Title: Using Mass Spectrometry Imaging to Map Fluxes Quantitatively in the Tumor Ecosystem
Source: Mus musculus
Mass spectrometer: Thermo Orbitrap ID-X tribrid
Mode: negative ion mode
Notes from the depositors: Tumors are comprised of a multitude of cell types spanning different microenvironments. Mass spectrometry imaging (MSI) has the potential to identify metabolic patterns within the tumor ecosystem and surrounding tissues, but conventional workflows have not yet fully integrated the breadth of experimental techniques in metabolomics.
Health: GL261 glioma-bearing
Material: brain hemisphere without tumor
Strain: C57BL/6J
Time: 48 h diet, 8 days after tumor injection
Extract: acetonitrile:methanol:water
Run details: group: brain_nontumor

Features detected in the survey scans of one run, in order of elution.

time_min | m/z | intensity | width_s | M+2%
12.51 | 92.022 | 9.8e3 | 80 | -
12.51 | 95.980 | 8.1e3 | 20 | -
12.51 | 570.848 | 7.7e3 | 184 | -
12.51 | 230.914 | 4.7e3 | 238 | -
12.51 | 92.025 | 4.7e3 | 51 | -
12.51 | 200.953 | 2.4e3 | 33 | -
12.51 | 94.001 | 2.2e3 | 113 | -
12.51 | 179.056 | 2.2e3 | 24 | -
12.54 | 105.936 | 7.8e3 | 39 | -
12.54 | 129.056 | 2.1e3 | 60 | -
12.54 | 410.850 | 1.6e3 | 98 | -
12.57 | 83.025 | 5.7e3 | 16 | -
12.61 | 96.977 | 5.9e3 | 51 | -
12.61 | 107.934 | 3.1e3 | 16 | -
12.61 | 96.960 | 2.3e3 | 16 | -
12.64 | 133.014 | 5.7e3 | 18 | -
12.64 | 87.045 | 1.8e3 | 72 | -
12.67 | 101.024 | 1.9e4 | 99 | -
12.67 | 138.935 | 5.0e3 | 59 | -
12.67 | 144.975 | 5.0e3 | 22 | -
12.67 | 96.970 | 4.3e3 | 59 | -
12.67 | 114.020 | 1.7e3 | 83 | -
12.70 | 93.000 | 6.0e3 | 50 | -
12.74 | 350.914 | 7.7e3 | 17 | -
12.77 | 312.913 | 1.9e3 | 61 | -
12.84 | 100.986 | 1.1e4 | 47 | -
12.84 | 293.176 | 8.6e3 | 211 | -
12.84 | 374.879 | 6.8e3 | 88 | -
12.84 | 138.935 | 5.0e3 | 17 | -
12.84 | 178.051 | 4.4e3 | 37 | -
12.84 | 202.079 | 2.1e3 | 119 | -
12.84 | 179.056 | 2.1e3 | 10 | -
12.84 | 96.960 | 2.0e3 | 12 | -
12.84 | 113.036 | 1.8e3 | 72 | -
12.84 | 143.108 | 1.7e3 | 27 | -
12.87 | 216.925 | 1.9e4 | 84 | -
12.87 | 234.936 | 1.5e4 | 84 | -
12.87 | 80.965 | 3.3e3 | 60 | -
12.87 | 74.025 | 2.8e3 | 37 | -
12.87 | 130.051 | 1.7e3 | 95 | -
12.87 | 95.025 | 1.5e3 | 55 | -
12.90 | 144.975 | 7.8e3 | 14 | -
12.90 | 157.123 | 4.9e3 | 12 | -
12.90 | 237.125 | 4.5e3 | 70 | -
12.90 | 142.051 | 2.2e3 | 37 | -
12.90 | 155.002 | 1.8e3 | 81 | -
12.90 | 131.998 | 1.6e3 | 57 | -
12.93 | 116.928 | 1.6e4 | 14 | -
12.93 | 194.906 | 1.1e4 | 8 | -
12.93 | 90.971 | 8.3e3 | 68 | -
12.93 | 436.841 | 4.5e3 | 90 | -
12.93 | 154.947 | 3.4e3 | 61 | -
12.93 | 396.861 | 2.1e3 | 51 | -
12.93 | 239.140 | 1.6e3 | 19 | -
12.96 | 394.885 | 1.9e4 | 55 | -
12.96 | 88.040 | 6.3e3 | 23 | -
12.96 | 592.830 | 5.7e3 | 12 | -
12.96 | 91.040 | 4.4e3 | 54 | -
12.96 | 278.887 | 4.0e3 | 16 | -
12.96 | 92.025 | 3.8e3 | 68 | -
12.96 | 75.962 | 3.7e3 | 27 | -
12.96 | 494.845 | 2.5e3 | 17 | -
12.96 | 284.268 | 2.2e3 | 78 | -
12.96 | 127.015 | 1.7e3 | 76 | -
13.00 | 166.957 | 1.4e4 | 6 | -
13.00 | 416.867 | 1.2e4 | 12 | -
13.00 | 162.960 | 6.4e3 | 8 | -
13.00 | 83.025 | 6.2e3 | 23 | -
13.00 | 121.041 | 3.6e3 | 111 | -
13.00 | 107.934 | 2.7e3 | 16 | -
13.00 | 614.811 | 2.1e3 | 14 | -
13.00 | 636.795 | 2.0e3 | 8 | -
13.03 | 122.967 | 1.6e4 | 8 | -
13.03 | 438.849 | 6.7e3 | 10 | -
13.03 | 184.968 | 6.4e3 | 10 | -
13.03 | 94.993 | 5.8e3 | 14 | -
13.03 | 460.831 | 5.1e3 | 8 | -
13.03 | 117.019 | 2.9e3 | 83 | -
13.03 | 544.813 | 2.7e3 | 10 | -
13.03 | 135.045 | 2.5e3 | 159 | -
13.06 | 162.960 | 3.2e4 | 6 | -
13.06 | 100.984 | 1.4e4 | 8 | -
13.06 | 364.877 | 1.1e4 | 25 | -
13.06 | 430.849 | 1.0e4 | 23 | -
13.06 | 399.849 | 6.9e3 | 6 | -
13.06 | 320.886 | 6.7e3 | 23 | -
13.06 | 470.842 | 6.4e3 | 23 | -
13.06 | 84.991 | 6.4e3 | 8 | -
13.06 | 536.814 | 6.0e3 | 21 | -
13.06 | 134.047 | 5.1e3 | 27 | -
13.06 | 346.867 | 4.9e3 | 10 | -
13.06 | 302.903 | 3.9e3 | 27 | -
13.06 | 366.863 | 3.3e3 | 6 | -
13.06 | 388.858 | 2.2e3 | 10 | -
13.06 | 82.030 | 2.1e3 | 86 | -
13.06 | 258.909 | 2.0e3 | 8 | -
13.09 | 164.978 | 1.2e4 | 8 | -
13.09 | 99.006 | 1.0e4 | 10 | -
13.09 | 393.864 | 9.7e3 | 19 | -
13.09 | 426.850 | 9.1e3 | 19 | -
